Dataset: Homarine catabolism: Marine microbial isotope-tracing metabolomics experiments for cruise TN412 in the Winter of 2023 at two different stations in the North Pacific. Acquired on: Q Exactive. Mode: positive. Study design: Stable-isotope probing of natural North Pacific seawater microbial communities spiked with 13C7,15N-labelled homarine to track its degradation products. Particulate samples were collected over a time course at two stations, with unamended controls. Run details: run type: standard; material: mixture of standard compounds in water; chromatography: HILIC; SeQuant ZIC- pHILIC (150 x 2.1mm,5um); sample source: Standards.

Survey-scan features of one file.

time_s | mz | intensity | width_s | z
5 | 60.045 | 1.5e6 | 3 | -
5 | 93.022 | 3.8e5 | 11 | -
6 | 231.116 | 5.5e6 | 4 | 1
6 | 74.061 | 1.4e6 | 4 | -
6 | 98.072 | 4.5e5 | 3 | -
6 | 99.056 | 3.3e5 | 3 | -
6 | 102.055 | 3.0e5 | 4 | -
6 | 61.040 | 1.8e5 | 12 | -
7 | 111.092 | 2.3e7 | 3 | -
7 | 113.108 | 1.3e7 | 5 | -
7 | 88.076 | 8.9e6 | 3 | 1
7 | 139.123 | 8.5e6 | 3 | -
7 | 96.081 | 3.6e6 | 6 | -
7 | 100.113 | 2.1e6 | 4 | -
7 | 112.076 | 2.0e6 | 4 | -
7 | 98.097 | 1.9e6 | 4 | -
7 | 114.092 | 1.8e6 | 6 | -
7 | 116.107 | 1.4e6 | 6 | -
7 | 130.086 | 9.1e5 | 4 | -
7 | 85.077 | 5.9e5 | 4 | -
7 | 90.092 | 4.9e5 | 6 | -
7 | 99.092 | 4.0e5 | 4 | -
7 | 97.077 | 3.3e5 | 5 | -
7 | 154.134 | 2.7e5 | 4 | -
7 | 94.066 | 2.5e5 | 16 | -
7 | 73.077 | 2.2e5 | 3 | -
8 | 74.097 | 2.6e7 | 9 | 1
8 | 72.081 | 8.6e6 | 7 | 1
8 | 128.954 | 2.3e6 | 26 | -
8 | 324.077 | 1.5e6 | 30 | -
8 | 87.092 | 9.9e5 | 4 | -
8 | 365.104 | 6.0e5 | 4 | -
8 | 423.157 | 4.9e5 | 3 | -
8 | 89.108 | 2.1e5 | 23 | -
9 | 118.065 | 1.1e6 | 97 | 1
9 | 367.094 | 8.6e5 | 26 | 1
9 | 309.041 | 5.5e5 | 95 | -
9 | 144.928 | 4.0e5 | 33 | -
9 | 339.264 | 3.6e5 | 130 | -
11 | 123.041 | 1.1e6 | 56 | -
13 | 100.113 | 4.1e5 | 10 | -
16 | 234.918 | 1.6e5 | 31 | -
16 | 124.041 | 1.6e5 | 96 | -
17 | 96.089 | 2.4e5 | 14 | -
18 | 354.099 | 1.7e5 | 67 | -
23 | 100.113 | 2.4e5 | 20 | -
23 | 96.089 | 2.2e5 | 4 | -
27 | 428.276 | 2.2e5 | 130 | -
32 | 284.197 | 7.9e5 | 133 | -
36 | 118.087 | 9.4e5 | 106 | -
36 | 520.355 | 2.0e5 | 83 | -
39 | 83.061 | 1.1e6 | 31 | 1
39 | 94.046 | 3.8e5 | 11 | -
41 | 75.100 | 3.0e5 | 31 | -
46 | 92.037 | 1.0e6 | 213 | -
47 | 257.153 | 2.0e5 | 130 | 1
48 | 96.089 | 3.3e5 | 30 | -
56 | 72.081 | 5.7e5 | 54 | -
56 | 94.046 | 3.4e5 | 16 | -
57 | 341.104 | 2.0e6 | 129 | 1
65 | 94.046 | 3.0e5 | 9 | -
70 | 96.089 | 3.6e5 | 29 | -
70 | 473.198 | 1.9e5 | 73 | -
72 | 269.035 | 1.5e6 | 127 | 1
73 | 540.375 | 4.9e5 | 8 | 1
73 | 96.081 | 1.8e5 | 51 | -
75 | 104.071 | 4.4e5 | 69 | -
77 | 592.174 | 3.6e5 | 17 | -
78 | 88.076 | 4.8e5 | 17 | -
78 | 104.071 | 4.7e5 | 7 | -
78 | 194.085 | 3.9e5 | 129 | -
78 | 94.046 | 2.5e5 | 7 | -
85 | 87.045 | 3.0e5 | 5 | -
87 | 296.046 | 1.3e7 | 128 | 1
87 | 432.118 | 1.1e6 | 10 | 1
88 | 460.149 | 2.7e6 | 10 | 1
88 | 145.086 | 9.1e5 | 13 | 1
88 | 292.175 | 4.4e5 | 13 | -
88 | 306.191 | 1.7e5 | 14 | -
89 | 88.076 | 3.9e5 | 77 | -
89 | 248.113 | 1.9e5 | 11 | -
89 | 394.244 | 1.9e5 | 10 | -
91 | 396.259 | 1.9e5 | 10 | 1
92 | 262.165 | 1.4e6 | 16 | 1
92 | 234.134 | 1.3e6 | 17 | 1
92 | 380.264 | 7.8e5 | 10 | 1
92 | 248.149 | 7.7e5 | 9 | 1
92 | 278.160 | 2.2e5 | 12 | -
93 | 101.060 | 2.0e6 | 12 | 1
93 | 352.233 | 1.8e6 | 10 | 1
93 | 115.076 | 1.7e6 | 26 | 1
93 | 220.118 | 1.0e6 | 10 | 1
93 | 264.181 | 4.9e5 | 9 | 1
93 | 380.228 | 4.1e5 | 9 | 1
95 | 207.159 | 1.4e6 | 10 | 1
95 | 252.217 | 4.5e5 | 10 | 1
95 | 85.029 | 4.0e5 | 6 | -
95 | 221.185 | 3.8e5 | 11 | 1
95 | 225.196 | 3.5e5 | 19 | 1
95 | 251.185 | 2.3e5 | 10 | -
95 | 260.149 | 2.2e5 | 8 | -
95 | 173.081 | 1.8e5 | 9 | -
96 | 224.186 | 7.0e5 | 10 | 1
96 | 130.086 | 5.6e5 | 6 | -
96 | 250.165 | 2.4e5 | 7 | -
96 | 190.107 | 2.4e5 | 12 | -
97 | 163.133 | 3.7e5 | 43 | 1
98 | 218.102 | 5.4e5 | 8 | 1
98 | 246.134 | 3.4e5 | 8 | 1
98 | 366.213 | 2.4e5 | 10 | -
98 | 394.207 | 1.7e5 | 12 | -
100 | 260.165 | 7.3e6 | 22 | 1
100 | 204.087 | 5.7e6 | 7 | 1
100 | 232.118 | 2.8e6 | 8 | 1
100 | 84.045 | 3.0e5 | 16 | -
100 | 336.165 | 2.5e5 | 8 | 1
100 | 102.055 | 1.6e5 | 9 | -
100 | 308.207 | 3.2e6 | 8 | 1
100 | 364.197 | 1.6e6 | 8 | 1
100 | 217.107 | 5.8e5 | 25 | -
100 | 116.071 | 3.9e5 | 13 | -
102 | 159.102 | 1.2e6 | 8 | 1
102 | 280.176 | 5.3e5 | 8 | 1
102 | 104.071 | 5.2e5 | 24 | -
104 | 188.092 | 1.9e5 | 6 | -
105 | 223.125 | 1.2e6 | 15 | 1
105 | 217.078 | 4.1e5 | 13 | -
106 | 260.149 | 1.3e6 | 8 | 1
106 | 156.138 | 1.9e5 | 9 | -
107 | 133.086 | 6.2e5 | 16 | 1
108 | 131.070 | 7.8e5 | 23 | -
108 | 266.160 | 4.4e5 | 8 | 1
109 | 294.191 | 6.9e6 | 8 | 1
109 | 137.164 | 6.7e6 | 8 | 1
109 | 133.139 | 2.0e6 | 8 | 1
109 | 350.181 | 1.7e6 | 8 | 1
109 | 145.086 | 1.5e6 | 8 | 1
109 | 85.029 | 1.0e6 | 16 | -
109 | 134.145 | 3.8e5 | 8 | -
109 | 322.150 | 2.6e5 | 8 | -
109 | 132.132 | 1.8e5 | 8 | -
109 | 119.071 | 1.8e5 | 7 | -
109 | 136.157 | 1.6e5 | 8 | -
110 | 278.160 | 5.0e6 | 8 | 1
110 | 87.045 | 1.3e6 | 27 | 1
110 | 250.129 | 1.0e6 | 8 | 1
110 | 233.102 | 7.0e5 | 8 | 1
110 | 305.049 | 4.0e5 | 9 | 1
110 | 327.031 | 2.1e5 | 9 | -
111 | 328.125 | 5.1e5 | 9 | -
111 | 101.024 | 1.6e5 | 7 | -
112 | 147.065 | 2.0e5 | 7 | -
113 | 219.123 | 1.6e5 | 6 | -
114 | 292.139 | 1.0e6 | 11 | 1
114 | 264.181 | 2.9e5 | 7 | 1
115 | 320.170 | 2.3e6 | 10 | 1
115 | 83.061 | 1.1e6 | 202 | -
119 | 246.134 | 1.3e6 | 7 | 1
119 | 220.118 | 3.8e5 | 7 | 1
119 | 119.071 | 3.1e5 | 7 | -
120 | 280.176 | 3.1e6 | 7 | 1
120 | 117.055 | 4.2e5 | 7 | -
120 | 203.092 | 3.8e5 | 7 | 1
120 | 252.144 | 1.9e5 | 7 | -
121 | 80.050 | 6.0e5 | 9 | -
122 | 118.065 | 1.1e6 | 40 | -
123 | 101.060 | 1.5e6 | 9 | 1
123 | 236.113 | 6.8e5 | 8 | 1
123 | 74.061 | 2.8e5 | 7 | -
124 | 264.144 | 2.5e6 | 8 | 1
125 | 219.086 | 4.8e5 | 7 | 1
125 | 102.092 | 3.4e5 | 13 | 1
125 | 115.039 | 2.5e5 | 7 | -
128 | 114.092 | 4.4e5 | 229 | 1
129 | 278.160 | 6.2e6 | 7 | 1
129 | 96.089 | 3.5e5 | 61 | -
129 | 85.029 | 1.7e6 | 7 | -
129 | 131.070 | 1.3e6 | 7 | 1
129 | 148.097 | 1.0e6 | 7 | 1
129 | 176.128 | 6.7e5 | 7 | 1
130 | 326.060 | 1.8e5 | 7 | -
130 | 328.058 | 1.8e5 | 6 | -
131 | 334.150 | 3.3e6 | 7 | 1
131 | 322.186 | 1.2e6 | 6 | 1
131 | 290.160 | 1.9e5 | 6 | -
131 | 204.087 | 1.8e5 | 10 | -
132 | 306.118 | 8.1e5 | 9 | 1
135 | 118.032 | 3.8e6 | 7 | 1
135 | 90.038 | 2.2e6 | 6 | 1
135 | 223.200 | 9.5e5 | 6 | 1
135 | 219.175 | 1.8e5 | 5 | -
135 | 368.013 | 1.6e5 | 6 | -
136 | 276.144 | 4.3e6 | 5 | 1
136 | 248.113 | 2.9e6 | 5 | 1
136 | 318.155 | 1.3e6 | 4 | 1
137 | 264.144 | 2.1e7 | 5 | 1
137 | 134.081 | 3.4e6 | 4 | 1
137 | 236.113 | 1.0e6 | 4 | -
137 | 231.086 | 9.3e5 | 5 | 1
137 | 120.066 | 8.5e5 | 4 | -
137 | 162.113 | 6.3e5 | 4 | -
137 | 241.068 | 6.2e5 | 3 | -
137 | 290.123 | 5.8e5 | 5 | -
137 | 113.060 | 4.9e5 | 5 | -
137 | 213.076 | 2.0e5 | 5 | -
138 | 85.029 | 5.0e6 | 4 | 1
138 | 117.055 | 2.6e6 | 4 | -
138 | 247.167 | 1.8e6 | 6 | 1
138 | 239.139 | 1.3e6 | 6 | 1
138 | 124.087 | 1.2e6 | 6 | 1
138 | 129.055 | 2.4e5 | 4 | -
138 | 101.024 | 2.2e5 | 4 | -
138 | 288.108 | 2.0e5 | 7 | -
139 | 221.185 | 1.2e6 | 5 | 1
139 | 217.160 | 3.4e5 | 4 | -
139 | 175.179 | 2.2e5 | 4 | -
139 | 316.139 | 2.2e5 | 10 | -
139 | 284.253 | 1.6e5 | 4 | -
141 | 123.041 | 1.2e6 | 36 | 1
141 | 115.076 | 2.8e5 | 8 | -
141 | 95.061 | 1.9e5 | 18 | -
142 | 234.134 | 5.1e6 | 8 | 1
142 | 298.097 | 4.8e6 | 18 | 1
142 | 87.045 | 3.3e6 | 9 | 1
142 | 118.087 | 1.2e6 | 223 | -
142 | 164.067 | 4.6e5 | 28 | -
142 | 103.039 | 4.5e5 | 7 | 1
142 | 136.062 | 3.3e5 | 18 | -
142 | 211.058 | 3.0e5 | 12 | -
142 | 262.129 | 3.0e5 | 7 | 1
143 | 206.102 | 4.7e6 | 8 | 1
144 | 189.076 | 1.3e6 | 8 | 1
144 | 171.065 | 3.6e5 | 10 | -
144 | 125.038 | 1.9e5 | 29 | -
144 | 300.093 | 1.7e5 | 19 | -
145 | 104.071 | 8.7e5 | 83 | -
145 | 141.051 | 1.6e5 | 35 | -
148 | 220.082 | 5.8e5 | 13 | 1
150 | 94.046 | 2.9e5 | 79 | -
150 | 95.061 | 1.6e5 | 36 | -
151 | 248.113 | 6.8e5 | 15 | 1
156 | 96.089 | 2.9e5 | 16 | -
165 | 94.046 | 2.2e5 | 8 | -
170 | 127.050 | 8.0e5 | 33 | -
171 | 146.980 | 1.7e5 | 49 | -
172 | 353.936 | 1.7e5 | 43 | -
176 | 96.089 | 3.7e5 | 18 | -
178 | 265.080 | 1.8e5 | 32 | 1
187 | 96.089 | 3.7e5 | 18 | -
187 | 85.029 | 2.5e5 | 81 | -
187 | 250.051 | 1.8e5 | 52 | -
195 | 113.110 | 2.2e5 | 189 | -
199 | 105.055 | 3.0e5 | 21 | -
199 | 153.077 | 2.0e5 | 17 | -
199 | 236.149 | 2.9e5 | 27 | -
203 | 91.055 | 3.7e5 | 17 | -
207 | 91.055 | 5.5e5 | 4 | -
207 | 114.119 | 1.9e5 | 402 | -
207 | 473.198 | 1.9e5 | 105 | 1
209 | 141.079 | 4.8e5 | 18 | -
209 | 81.045 | 4.3e5 | 21 | 1
210 | 140.082 | 4.0e7 | 20 | 1
211 | 122.071 | 2.7e5 | 19 | -
213 | 555.178 | 2.5e5 | 8 | -
213 | 416.103 | 1.8e5 | 17 | -
214 | 581.219 | 5.7e5 | 15 | -
216 | 87.045 | 1.3e6 | 12 | -
217 | 166.123 | 7.3e7 | 22 | 1
217 | 121.065 | 1.4e7 | 21 | 1
217 | 118.065 | 2.6e6 | 43 | -
217 | 103.055 | 1.2e6 | 22 | -
217 | 91.055 | 1.1e6 | 22 | -
217 | 167.120 | 3.2e5 | 19 | -
217 | 527.208 | 2.8e5 | 20 | 1
217 | 474.157 | 1.9e5 | 19 | -
217 | 95.061 | 1.7e5 | 123 | -
218 | 461.161 | 1.9e5 | 19 | -
219 | 104.071 | 6.5e5 | 18 | -
220 | 93.070 | 4.8e5 | 22 | 1
220 | 119.069 | 2.4e5 | 36 | -
220 | 94.046 | 2.1e5 | 100 | -
221 | 211.058 | 3.4e5 | 118 | -
222 | 123.041 | 6.7e5 | 47 | -
227 | 137.059 | 2.3e5 | 32 | -
233 | 119.036 | 2.1e5 | 30 | -
235 | 252.109 | 3.9e7 | 31 | 1
235 | 253.106 | 5.5e5 | 31 | -
235 | 274.091 | 1.8e5 | 20 | -
236 | 136.062 | 1.2e7 | 30 | 1
237 | 547.148 | 4.3e5 | 31 | 1
237 | 502.090 | 3.8e5 | 33 | -
237 | 113.110 | 2.2e5 | 6 | -
241 | 87.045 | 1.6e6 | 32 | -
243 | 213.073 | 4.4e5 | 17 | -
244 | 113.110 | 2.6e5 | 56 | -
244 | 191.091 | 1.6e5 | 19 | -
256 | 123.041 | 5.9e5 | 14 | -
263 | 114.092 | 3.3e5 | 7 | -
265 | 123.041 | 6.2e5 | 37 | -
269 | 87.045 | 8.1e5 | 6 | -
274 | 87.045 | 7.3e5 | 26 | -
274 | 114.092 | 3.8e5 | 20 | -
276 | 96.089 | 4.1e5 | 96 | -
286 | 92.037 | 1.1e6 | 86 | -
286 | 294.952 | 1.8e5 | 98 | -
287 | 137.046 | 2.7e6 | 18 | -
287 | 104.071 | 1.0e6 | 74 | -
287 | 272.970 | 4.5e5 | 231 | -
292 | 138.049 | 1.6e5 | 18 | 1
305 | 232.154 | 3.9e7 | 53 | 1
305 | 265.004 | 6.9e5 | 429 | -
305 | 113.110 | 2.3e5 | 30 | -
311 | 83.061 | 1.3e6 | 26 | -
311 | 81.045 | 1.8e5 | 52 | -
316 | 112.112 | 6.1e7 | 502 | 1
316 | 123.041 | 5.9e5 | 84 | -
319 | 386.042 | 1.9e6 | 21 | -
319 | 521.097 | 7.8e5 | 14 | -
319 | 431.100 | 7.7e5 | 22 | 1
319 | 119.036 | 6.1e5 | 18 | -
320 | 136.062 | 9.2e7 | 20 | 1
322 | 137.059 | 1.7e6 | 20 | -
322 | 387.046 | 1.7e5 | 19 | -
330 | 249.121 | 1.7e5 | 11 | -
333 | 113.110 | 2.3e5 | 63 | -
338 | 92.037 | 1.0e6 | 81 | -
338 | 62.061 | 2.0e5 | 84 | -
339 | 227.125 | 2.5e6 | 17 | 1
340 | 116.071 | 2.0e5 | 19 | -
343 | 115.064 | 8.0e5 | 19 | 1
343 | 477.106 | 2.0e5 | 12 | -
344 | 114.066 | 6.8e7 | 20 | 1
344 | 95.086 | 5.2e6 | 442 | 1
344 | 364.047 | 1.0e6 | 21 | -
346 | 409.105 | 3.0e5 | 18 | -
350 | 136.048 | 3.6e5 | 23 | -
358 | 136.994 | 9.0e5 | 25 | 1
369 | 276.196 | 8.0e5 | 492 | -
369 | 339.345 | 2.4e5 | 225 | -
370 | 250.988 | 1.0e7 | 499 | -
370 | 268.014 | 7.1e5 | 500 | -
371 | 96.089 | 3.5e5 | 115 | -
374 | 277.199 | 1.8e5 | 234 | -
375 | 338.342 | 9.2e5 | 333 | -
375 | 251.991 | 2.3e5 | 224 | -
376 | 223.977 | 2.2e5 | 235 | -
376 | 292.014 | 1.6e5 | 124 | -
385 | 60.082 | 8.3e5 | 16 | 1
386 | 239.139 | 9.0e5 | 272 | -
393 | 61.040 | 5.4e6 | 11 | 1
399 | 247.167 | 4.9e5 | 287 | -
400 | 124.087 | 3.3e5 | 384 | 1
400 | 113.110 | 2.0e5 | 16 | -
402 | 62.061 | 3.5e5 | 51 | -
405 | 256.264 | 1.8e5 | 133 | 1
406 | 85.029 | 3.3e5 | 27 | -
408 | 218.139 | 3.8e7 | 26 | 1
409 | 206.102 | 2.4e5 | 24 | -
410 | 113.109 | 1.6e5 | 4 | -
411 | 86.061 | 2.3e5 | 47 | -
411 | 354.051 | 2.2e5 | 51 | -
417 | 92.037 | 9.3e5 | 101 | -
420 | 312.041 | 1.6e5 | 91 | -
424 | 118.065 | 1.2e6 | 6 | -
430 | 86.061 | 2.3e5 | 14 | -
431 | 250.051 | 2.1e5 | 76 | -
435 | 83.061 | 9.2e5 | 35 | -
442 | 144.102 | 1.6e7 | 16 | -
445 | 128.070 | 1.2e6 | 5 | -
445 | 145.105 | 1.2e6 | 16 | 1
447 | 118.065 | 1.2e6 | 26 | -
448 | 84.045 | 3.1e6 | 41 | 1
449 | 377.053 | 1.3e6 | 16 | -
449 | 338.161 | 3.7e5 | 15 | 1
449 | 503.119 | 3.4e5 | 12 | -
449 | 312.125 | 2.2e5 | 10 | -
452 | 127.073 | 1.1e8 | 14 | 1
452 | 310.129 | 4.7e6 | 10 | 1
452 | 85.051 | 5.7e5 | 15 | -
452 | 422.111 | 2.8e5 | 16 | -
453 | 128.070 | 2.5e6 | 12 | 1
453 | 229.122 | 1.3e6 | 15 | 1
453 | 222.020 | 8.6e5 | 18 | -
454 | 287.164 | 2.8e5 | 8 | -
454 | 245.117 | 2.1e5 | 15 | -
454 | 435.106 | 1.7e5 | 14 | -
455 | 184.064 | 5.3e7 | 14 | 1
455 | 206.046 | 2.3e6 | 17 | 1
455 | 104.107 | 2.2e6 | 15 | 1
455 | 287.127 | 5.5e5 | 15 | 1
455 | 389.102 | 4.8e5 | 10 | -
455 | 185.063 | 2.9e5 | 14 | -
455 | 405.076 | 1.6e5 | 10 | -
456 | 102.055 | 3.8e6 | 42 | 1
456 | 242.117 | 2.9e5 | 14 | -
460 | 118.065 | 1.2e6 | 37 | -
460 | 166.035 | 3.5e5 | 43 | -
460 | 207.062 | 6.5e5 | 48 | -
463 | 62.061 | 4.8e5 | 64 | -
465 | 148.061 | 1.7e5 | 14 | -
